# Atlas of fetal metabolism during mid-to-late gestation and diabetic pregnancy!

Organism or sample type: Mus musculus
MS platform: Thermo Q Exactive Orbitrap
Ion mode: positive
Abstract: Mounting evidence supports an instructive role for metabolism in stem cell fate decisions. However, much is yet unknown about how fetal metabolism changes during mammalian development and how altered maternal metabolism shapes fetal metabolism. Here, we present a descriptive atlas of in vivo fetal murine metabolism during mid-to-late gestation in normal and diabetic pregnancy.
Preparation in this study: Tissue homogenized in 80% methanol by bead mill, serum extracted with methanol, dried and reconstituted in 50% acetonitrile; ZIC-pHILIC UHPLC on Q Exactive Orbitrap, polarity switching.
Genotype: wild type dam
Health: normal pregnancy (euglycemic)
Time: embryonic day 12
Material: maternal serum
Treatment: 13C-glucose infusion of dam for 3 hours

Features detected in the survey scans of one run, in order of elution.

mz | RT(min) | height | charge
297.9593 | 15.39 | 3.1e4 | -
375.9362 | 15.39 | 1.9e4 | -
173.0166 | 15.39 | 1.4e4 | -
199.9959 | 15.39 | 1.2e4 | -
90.0917 | 15.39 | 1.2e4 | -
247.9823 | 15.39 | 9.0e3 | -
216.0476 | 15.39 | 8.8e3 | -
240.0475 | 15.39 | 7.9e3 | -
257.9667 | 15.39 | 7.8e3 | -
218.1382 | 15.39 | 7.4e3 | -
190.1435 | 15.39 | 7.0e3 | -
117.1023 | 15.39 | 6.4e3 | -
178.9027 | 15.39 | 6.3e3 | -
212.0779 | 15.39 | 6.2e3 | -
95.0607 | 15.39 | 5.2e3 | -
193.0945 | 15.45 | 6.0e4 | 1
273.9593 | 15.45 | 4.3e4 | -
137.9836 | 15.45 | 4.2e4 | -
212.0840 | 15.45 | 3.3e4 | -
212.0863 | 15.45 | 3.3e4 | -
198.0006 | 15.45 | 3.1e4 | -
166.0459 | 15.45 | 3.0e4 | -
378.8995 | 15.45 | 1.7e4 | -
274.9432 | 15.45 | 1.6e4 | -
215.9731 | 15.45 | 8.3e3 | -
204.0749 | 15.45 | 7.0e3 | -
216.1228 | 15.45 | 6.2e3 | -
118.0724 | 15.45 | 5.8e3 | -
156.0025 | 15.45 | 5.5e3 | -
180.0025 | 15.45 | 5.2e3 | -
143.0700 | 15.45 | 5.0e3 | -
111.1170 | 15.45 | 4.1e3 | -
452.8796 | 15.51 | 1.0e4 | -
196.0802 | 15.51 | 8.5e3 | -
437.8976 | 15.51 | 5.7e3 | -
127.0753 | 15.51 | 5.5e3 | -
212.0525 | 15.57 | 1.1e4 | -
300.9220 | 15.57 | 1.1e4 | -
139.0500 | 15.57 | 7.8e3 | -
123.0071 | 15.57 | 5.5e3 | -
